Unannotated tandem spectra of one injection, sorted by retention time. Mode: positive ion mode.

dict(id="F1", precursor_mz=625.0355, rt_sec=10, Mz=[623.0314,622.0289,558.0173,540.0056,477.9899,475.9937,455.9872,393.9705], RelativeIntensity=[18.0,100.0,4.1,12.0,4.8,3.0,2.8,2.7])

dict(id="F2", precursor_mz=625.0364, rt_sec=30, Mz=[623.0322,622.0293,558.0171,540.0068,477.9887,475.9941,455.9884,393.9714], RelativeIntensity=[17.7,100.0,4.3,10.4,3.9,2.4,2.1,2.2])

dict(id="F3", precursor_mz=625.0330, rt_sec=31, Mz=[623.0320,622.0291,558.0165,540.0056,477.9888,475.9931,455.9863,413.9762,393.9703], RelativeIntensity=[18.3,100.0,4.9,12.7,5.1,3.1,2.5,2.3,2.8])

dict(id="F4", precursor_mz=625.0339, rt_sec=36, Mz=[623.0323,622.0293,558.0153,540.0059,477.9889,475.9929,393.9706], RelativeIntensity=[19.1,100.0,4.0,11.3,4.4,2.8,2.5])

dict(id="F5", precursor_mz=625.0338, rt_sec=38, Mz=[623.0310,622.0284,558.0165,540.0052,477.9883,475.9927,455.9870,393.9702], RelativeIntensity=[18.2,100.0,3.9,11.3,4.5,2.8,2.2,2.3])

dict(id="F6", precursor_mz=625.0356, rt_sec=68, Mz=[623.0320,622.0289,558.0162,540.0057,477.9893,475.9937,393.9692], RelativeIntensity=[17.4,100.0,3.8,11.3,4.3,2.4,2.0])

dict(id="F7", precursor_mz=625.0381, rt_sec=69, Mz=[623.0312,622.0287,558.0164,540.0061,477.9895,475.9934,455.9880,415.9727,413.9766,393.9705], RelativeIntensity=[18.6,100.0,4.8,12.8,5.3,3.1,2.5,2.0,2.3,2.7])

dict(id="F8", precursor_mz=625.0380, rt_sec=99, Mz=[623.0316,622.0292,558.0175,540.0059,477.9887,475.9940,455.9884,393.9695], RelativeIntensity=[18.1,100.0,4.1,11.4,4.5,3.3,2.2,2.3])

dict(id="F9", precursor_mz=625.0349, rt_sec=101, Mz=[623.0314,622.0289,558.0169,540.0064,477.9895,475.9934,455.9895,393.9716], RelativeIntensity=[18.4,100.0,3.9,11.6,4.5,2.6,2.2,2.7])

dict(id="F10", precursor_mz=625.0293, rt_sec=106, Mz=[623.0315,622.0287,558.0160,540.0060,477.9893,475.9933,455.9871,393.9710], RelativeIntensity=[18.3,100.0,3.6,12.0,4.3,2.9,2.1,2.5])

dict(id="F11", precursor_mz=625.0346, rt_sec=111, Mz=[623.0316,622.0288,558.0159,540.0066,477.9893,475.9934,393.9697], RelativeIntensity=[18.2,100.0,3.9,10.7,4.2,2.1,2.3])

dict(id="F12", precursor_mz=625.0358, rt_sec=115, Mz=[623.0317,622.0290,558.0170,540.0062,477.9898,475.9925,455.9874,393.9695], RelativeIntensity=[18.3,100.0,3.9,11.6,4.3,2.5,2.3,2.6])

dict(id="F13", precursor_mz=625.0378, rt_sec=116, Mz=[623.0321,622.0292,558.0165,540.0065,477.9890,475.9940,455.9873,413.9768,393.9702], RelativeIntensity=[17.3,100.0,4.7,12.2,4.5,2.9,2.6,2.0,2.9])

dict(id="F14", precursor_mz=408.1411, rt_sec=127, Mz=[320.1065,287.0644,273.0470,241.0770,232.0722,217.0681,210.0758,204.0622,195.0862,195.0578,194.0789,175.0483,166.0440,153.0424], RelativeIntensity=[25.1,9.2,8.6,80.8,100.0,41.4,8.5,19.6,9.0,8.3,12.1,15.8,19.4,11.7])

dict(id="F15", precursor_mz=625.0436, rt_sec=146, Mz=[623.0320,622.0287,558.0154,540.0057,477.9890,475.9934,393.9714], RelativeIntensity=[17.2,100.0,4.2,11.7,4.6,2.4,2.4])

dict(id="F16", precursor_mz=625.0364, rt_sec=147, Mz=[623.0314,622.0287,558.0163,540.0057,477.9894,475.9940,455.9875,393.9704], RelativeIntensity=[17.6,100.0,4.3,10.7,4.8,2.7,2.2,2.7])

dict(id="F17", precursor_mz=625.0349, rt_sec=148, Mz=[623.0323,622.0288,558.0163,540.0059,477.9893,475.9924,455.9871,413.9767,393.9710], RelativeIntensity=[18.2,100.0,4.6,12.8,4.8,3.0,2.5,2.3,2.7])

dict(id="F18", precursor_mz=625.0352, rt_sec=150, Mz=[623.0319,622.0294,558.0159,540.0056,477.9889,475.9931,455.9879,393.9701], RelativeIntensity=[17.6,100.0,4.0,12.5,4.4,3.0,2.2,2.7])

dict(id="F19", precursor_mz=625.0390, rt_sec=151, Mz=[623.0317,622.0289,558.0165,540.0054,477.9909,475.9931,455.9870,393.9707], RelativeIntensity=[17.4,100.0,4.0,11.1,4.3,2.7,2.3,2.2])

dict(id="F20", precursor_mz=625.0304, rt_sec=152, Mz=[623.0322,622.0292,558.0169,540.0062,477.9895,475.9936,455.9871,393.9696], RelativeIntensity=[17.4,100.0,4.2,11.9,5.0,2.8,2.4,2.5])

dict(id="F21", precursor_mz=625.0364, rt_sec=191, Mz=[623.0319,622.0291,558.0145,540.0062,477.9884,475.9935,455.9868,393.9709], RelativeIntensity=[18.5,100.0,4.0,11.3,4.3,2.3,2.1,2.0])

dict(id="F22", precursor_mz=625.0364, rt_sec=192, Mz=[623.0316,622.0286,558.0164,540.0052,477.9878,475.9929,455.9874,393.9708], RelativeIntensity=[18.2,100.0,4.2,13.2,4.9,2.8,2.3,2.5])

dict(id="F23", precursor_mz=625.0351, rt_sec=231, Mz=[623.0313,622.0285,558.0163,540.0061,477.9889,475.9932,393.9696], RelativeIntensity=[18.0,100.0,4.1,11.6,4.6,2.8,2.4])

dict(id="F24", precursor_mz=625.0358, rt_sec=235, Mz=[623.0318,622.0288,558.0168,540.0062,477.9891,475.9939,455.9875,393.9713], RelativeIntensity=[18.5,100.0,4.1,11.6,4.3,2.7,2.1,2.3])

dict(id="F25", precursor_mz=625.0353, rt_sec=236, Mz=[623.0325,622.0292,558.0168,540.0069,477.9893,475.9935,455.9860,393.9693], RelativeIntensity=[17.6,100.0,4.0,12.1,4.2,2.3,2.3,2.4])

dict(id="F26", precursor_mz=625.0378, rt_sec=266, Mz=[623.0318,622.0293,558.0171,540.0061,477.9897,475.9926,455.9889,393.9705], RelativeIntensity=[17.9,100.0,3.9,11.5,4.0,2.5,2.0,2.3])

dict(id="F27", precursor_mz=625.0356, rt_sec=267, Mz=[623.0314,622.0288,558.0163,540.0056,477.9895,475.9930,455.9873,393.9709], RelativeIntensity=[18.4,100.0,4.6,13.0,5.0,3.2,2.3,3.2])

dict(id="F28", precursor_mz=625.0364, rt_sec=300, Mz=[623.0320,622.0290,558.0161,540.0055,477.9901,475.9927,455.9869], RelativeIntensity=[17.5,100.0,4.0,11.5,4.0,2.5,2.1])

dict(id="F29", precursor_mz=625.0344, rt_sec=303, Mz=[623.0314,622.0291,558.0161,540.0060,477.9896,475.9929,455.9873], RelativeIntensity=[17.4,100.0,3.6,11.4,4.2,2.6,2.1])

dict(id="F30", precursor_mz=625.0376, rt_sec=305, Mz=[623.0316,622.0287,558.0169,540.0062,477.9889,475.9940,455.9865], RelativeIntensity=[18.0,100.0,3.7,11.1,4.0,2.5,2.3])

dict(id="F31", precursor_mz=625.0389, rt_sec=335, Mz=[623.0322,622.0291,558.0170,540.0065,477.9886,475.9925,393.9711], RelativeIntensity=[18.0,100.0,4.1,11.5,4.1,2.5,2.1])

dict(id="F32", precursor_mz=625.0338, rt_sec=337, Mz=[623.0325,622.0295,558.0169,540.0058,477.9891,475.9937,455.9861,393.9709], RelativeIntensity=[18.4,100.0,4.3,12.0,4.5,3.0,2.4,2.6])

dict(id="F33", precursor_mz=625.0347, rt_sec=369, Mz=[623.0322,622.0292,558.0175,540.0060,477.9889,475.9942,455.9877,393.9697], RelativeIntensity=[17.7,100.0,3.8,11.8,4.0,2.4,2.3,2.7])

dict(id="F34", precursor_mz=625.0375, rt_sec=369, Mz=[623.0317,622.0291,558.0163,540.0059,477.9887,475.9948,455.9883,415.9714,413.9761,393.9696], RelativeIntensity=[17.8,100.0,5.0,12.7,4.6,2.9,2.3,2.0,2.2,2.7])

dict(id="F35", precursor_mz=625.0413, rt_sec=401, Mz=[623.0323,622.0285,558.0175,540.0059,477.9889,475.9934,455.9878,393.9709], RelativeIntensity=[17.5,100.0,4.6,11.2,4.3,2.4,2.1,2.0])

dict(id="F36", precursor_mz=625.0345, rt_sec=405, Mz=[623.0319,622.0286,558.0169,540.0060,477.9893,475.9934,455.9872,415.9726,413.9777,393.9712], RelativeIntensity=[17.9,100.0,4.5,12.6,4.7,3.0,2.2,2.0,2.1,2.6])

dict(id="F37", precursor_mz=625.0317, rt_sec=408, Mz=[623.0313,622.0291,558.0161,540.0061,477.9889,475.9948,393.9710], RelativeIntensity=[18.1,100.0,3.9,11.4,4.0,2.5,2.5])

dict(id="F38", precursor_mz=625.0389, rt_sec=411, Mz=[623.0316,622.0286,558.0159,540.0057,477.9888,475.9930,455.9868,393.9697], RelativeIntensity=[18.1,100.0,3.7,10.4,4.2,2.6,2.2,2.4])

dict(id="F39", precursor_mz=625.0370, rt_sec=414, Mz=[623.0317,622.0290,558.0170,540.0065,477.9895,475.9937,455.9861,393.9697], RelativeIntensity=[19.1,100.0,4.1,11.6,4.5,2.4,2.2,2.3])

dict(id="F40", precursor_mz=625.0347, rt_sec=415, Mz=[623.0320,622.0289,558.0162,540.0061,477.9889,475.9934,393.9704], RelativeIntensity=[18.6,100.0,4.2,11.2,4.4,2.5,2.1])

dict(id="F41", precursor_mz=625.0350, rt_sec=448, Mz=[623.0321,622.0286,558.0173,540.0062,477.9881,475.9934,393.9704], RelativeIntensity=[17.2,100.0,4.3,11.1,3.9,2.8,2.5])

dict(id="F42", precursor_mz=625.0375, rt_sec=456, Mz=[623.0316,622.0294,558.0169,540.0056,477.9893,475.9931,455.9857,393.9721], RelativeIntensity=[18.2,100.0,4.4,11.1,4.2,2.7,2.4,2.1])

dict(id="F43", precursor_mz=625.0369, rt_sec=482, Mz=[623.0320,622.0286,558.0166,540.0058,477.9895,475.9926,455.9870,393.9703], RelativeIntensity=[17.5,100.0,3.4,10.4,4.5,2.6,2.3,2.6])

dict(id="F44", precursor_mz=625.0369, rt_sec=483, Mz=[623.0319,622.0288,558.0160,540.0057,477.9889,475.9933,455.9879,393.9702], RelativeIntensity=[17.7,100.0,4.3,12.3,4.9,3.1,2.3,2.8])

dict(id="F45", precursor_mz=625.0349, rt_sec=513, Mz=[623.0318,622.0291,558.0168,540.0061,477.9893,475.9938,455.9871,393.9696], RelativeIntensity=[17.8,100.0,4.4,12.3,4.7,2.8,2.5,2.5])

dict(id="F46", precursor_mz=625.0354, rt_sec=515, Mz=[623.0322,622.0290,558.0168,540.0060,477.9882,475.9945,455.9868,393.9702], RelativeIntensity=[18.4,100.0,4.5,12.6,4.9,3.0,2.4,2.9])

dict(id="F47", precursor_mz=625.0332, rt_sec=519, Mz=[623.0320,622.0288,558.0163,540.0057,477.9883,475.9936,455.9856,393.9705], RelativeIntensity=[17.3,100.0,3.6,10.6,4.1,2.3,2.2,2.3])

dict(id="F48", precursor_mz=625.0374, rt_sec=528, Mz=[623.0318,622.0289,558.0154,540.0060,477.9897,475.9943,393.9709], RelativeIntensity=[19.2,100.0,4.5,11.3,4.4,2.4,2.5])

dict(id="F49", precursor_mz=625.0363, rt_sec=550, Mz=[623.0317,622.0289,558.0164,540.0064,477.9905,475.9936,455.9877,393.9703], RelativeIntensity=[18.3,100.0,3.9,12.6,4.2,2.7,2.2,2.3])

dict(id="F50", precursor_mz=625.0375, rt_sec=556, Mz=[623.0317,622.0288,558.0153,540.0056,477.9885,475.9930,455.9867,393.9704], RelativeIntensity=[17.4,100.0,3.9,10.5,4.0,2.2,2.2,2.1])

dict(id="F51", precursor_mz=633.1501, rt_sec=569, Mz=[633.1487,357.0645,356.0699], RelativeIntensity=[100.0,5.3,4.4])

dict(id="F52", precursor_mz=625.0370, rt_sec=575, Mz=[623.0315,622.0287,558.0169,540.0059,477.9886,475.9936,455.9866,393.9698], RelativeIntensity=[18.3,100.0,4.0,11.5,4.4,2.5,2.3,2.6])

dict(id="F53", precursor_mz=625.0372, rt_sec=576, Mz=[623.0316,622.0290,558.0163,540.0063,477.9892,475.9932,455.9886,393.9698], RelativeIntensity=[18.3,100.0,4.2,11.7,5.0,2.7,2.2,2.3])

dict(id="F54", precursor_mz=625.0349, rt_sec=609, Mz=[623.0323,622.0292,558.0175,540.0060,477.9890,475.9946,455.9869,393.9695], RelativeIntensity=[18.1,100.0,4.0,11.8,4.7,2.6,2.1,2.2])

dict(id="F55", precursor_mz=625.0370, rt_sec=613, Mz=[623.0320,622.0291,558.0162,540.0062,477.9890,475.9917,455.9871,393.9697], RelativeIntensity=[17.2,100.0,4.5,12.6,4.9,2.7,2.1,2.3])

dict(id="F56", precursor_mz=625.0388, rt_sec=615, Mz=[623.0315,622.0289,558.0166,540.0055,477.9891,475.9947,455.9874,393.9705], RelativeIntensity=[17.3,100.0,4.1,11.8,4.2,2.4,2.2,2.5])

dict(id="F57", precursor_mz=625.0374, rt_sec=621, Mz=[623.0316,622.0287,558.0159,540.0055,477.9891,475.9937,393.9698], RelativeIntensity=[18.1,100.0,4.0,12.0,4.7,2.8,2.7])

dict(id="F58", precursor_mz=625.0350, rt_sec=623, Mz=[623.0317,622.0289,558.0163,540.0056,477.9888,475.9932,455.9875,393.9709], RelativeIntensity=[18.0,100.0,3.9,11.8,4.3,2.5,2.3,2.2])

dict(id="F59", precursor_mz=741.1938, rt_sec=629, Mz=[415.0382,360.0291,359.0290,355.0681,344.9776,300.0603,299.0605,285.0063,281.0511,239.0950,225.0434,221.0847,167.0554,149.0451], RelativeIntensity=[35.5,22.2,54.6,21.6,18.1,24.0,100.0,12.5,19.4,27.8,25.8,12.6,32.1,25.6])

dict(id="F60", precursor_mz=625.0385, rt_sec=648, Mz=[623.0316,622.0287,558.0170,540.0062,477.9882,475.9933,455.9874,393.9704], RelativeIntensity=[18.1,100.0,3.8,11.7,4.3,2.7,2.1,2.2])

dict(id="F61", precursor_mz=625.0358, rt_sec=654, Mz=[623.0319,622.0291,558.0167,540.0061,477.9894,475.9927,393.9708], RelativeIntensity=[18.5,100.0,4.2,11.3,4.1,2.5,2.3])

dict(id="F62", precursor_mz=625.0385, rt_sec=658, Mz=[623.0317,622.0286,558.0160,540.0057,477.9890,475.9930,455.9869,393.9705], RelativeIntensity=[18.3,100.0,4.1,11.0,4.4,2.5,2.1,2.3])

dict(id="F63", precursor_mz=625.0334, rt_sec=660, Mz=[623.0317,622.0289,558.0161,540.0057,477.9888,475.9940,455.9865,413.9761,393.9701], RelativeIntensity=[18.0,100.0,4.6,12.8,5.3,3.1,2.4,2.2,3.1])

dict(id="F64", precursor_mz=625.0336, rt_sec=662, Mz=[623.0322,622.0292,558.0164,540.0065,477.9893,475.9935,455.9868,393.9711], RelativeIntensity=[18.3,100.0,3.8,11.5,4.3,2.8,2.1,2.5])

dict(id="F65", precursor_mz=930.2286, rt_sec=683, Mz=[930.2235,431.0840,430.0937,373.0920,361.0192,359.0283,358.0695,357.0692,356.0739,355.0703,302.0543,300.0579,299.0636], RelativeIntensity=[100.0,4.7,4.4,3.7,3.5,7.4,5.7,8.8,6.8,9.6,4.2,3.8,6.7])

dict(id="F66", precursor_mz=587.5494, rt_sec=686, Mz=[587.5472,585.4556,559.0108,558.0154,441.2964,283.2585], RelativeIntensity=[100.0,18.9,5.5,17.7,9.3,6.0])

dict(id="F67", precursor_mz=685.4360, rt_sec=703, Mz=[685.4349,683.4300], RelativeIntensity=[100.0,7.7])

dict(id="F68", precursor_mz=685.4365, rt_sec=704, Mz=[685.4376,683.4389], RelativeIntensity=[100.0,1.7])

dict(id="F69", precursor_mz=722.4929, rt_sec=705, Mz=[719.5323,686.4354,685.4368,664.4630,663.4552,608.3989,607.3947,552.3340,551.3279,496.2674,495.2666,439.2104,385.2354], RelativeIntensity=[3.0,30.3,100.0,9.3,14.6,6.6,20.2,12.9,23.4,6.4,24.6,2.7,4.2])

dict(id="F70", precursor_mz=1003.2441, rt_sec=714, Mz=[1003.2444,431.0867,429.0895,373.0937,371.1034,361.0272,360.0299,359.0296,357.0678,356.0723,355.0694,341.0212,299.0657,223.0621], RelativeIntensity=[100.0,6.9,8.1,5.2,8.4,5.1,6.6,8.9,7.1,6.9,12.8,4.9,7.3,4.8])

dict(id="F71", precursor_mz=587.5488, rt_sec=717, Mz=[587.5511,558.0198], RelativeIntensity=[100.0,7.6])

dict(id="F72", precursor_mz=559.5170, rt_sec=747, Mz=[559.5178,173.9875], RelativeIntensity=[100.0,3.4])

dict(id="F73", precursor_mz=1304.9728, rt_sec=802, Mz=[1304.9777,713.9520,711.9572,704.9654,703.9594,702.9653,701.9617,681.9575,282.8834,266.9127], RelativeIntensity=[12.5,3.5,6.5,5.3,39.4,12.2,100.0,2.6,4.6,2.6])

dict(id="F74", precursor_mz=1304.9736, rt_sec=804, Mz=[1304.9747,739.9663,713.9579,711.9532,705.9713,704.9534,703.9594,702.9660,701.9604,681.9564,622.0236,248.9030], RelativeIntensity=[13.7,3.0,2.5,6.9,3.0,5.2,46.9,13.1,100.0,2.5,5.6,2.8])

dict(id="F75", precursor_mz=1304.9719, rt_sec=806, Mz=[1304.9738,713.9543,711.9539,705.9828,704.9594,703.9597,702.9642,701.9604,683.9520,681.9651,622.0264,282.8839], RelativeIntensity=[13.5,5.3,5.4,2.2,6.7,53.8,13.4,100.0,2.2,3.0,7.9,2.6])

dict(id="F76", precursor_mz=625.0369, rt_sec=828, Mz=[623.0317,622.0286,558.0163,540.0056,477.9882,475.9938,455.9869,393.9697], RelativeIntensity=[17.9,100.0,4.0,11.3,4.5,2.5,2.3,2.1])

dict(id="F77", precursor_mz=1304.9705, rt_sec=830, Mz=[1304.9656,713.9545,703.9584,702.9633,701.9616,623.0376,622.0332], RelativeIntensity=[11.8,4.9,29.4,8.5,100.0,4.8,15.1])

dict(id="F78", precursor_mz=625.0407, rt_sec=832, Mz=[623.0318,622.0289,558.0168,540.0061,477.9896,475.9948,455.9868,393.9707], RelativeIntensity=[17.9,100.0,4.3,11.8,4.6,2.8,2.1,2.5])

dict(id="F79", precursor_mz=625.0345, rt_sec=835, Mz=[623.0315,622.0286,558.0156,540.0053,477.9892,475.9933,393.9702], RelativeIntensity=[17.6,100.0,4.0,10.7,4.2,2.4,2.3])

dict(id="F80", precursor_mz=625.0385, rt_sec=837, Mz=[623.0315,622.0288,558.0157,540.0057,477.9890,475.9928,455.9864,393.9712], RelativeIntensity=[19.1,100.0,3.5,11.0,4.0,2.3,2.1,2.2])

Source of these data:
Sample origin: Camellia sinensis
Instrument: maXis
Sample: material: brewed tea beverage; strain: Pu'er tea; brand: Allegro; method: C18 RP-UHPLC, maXis Impact HD, ESI positive; time: 30 seconds brewing; extract: ethanol-water (9:1)
Data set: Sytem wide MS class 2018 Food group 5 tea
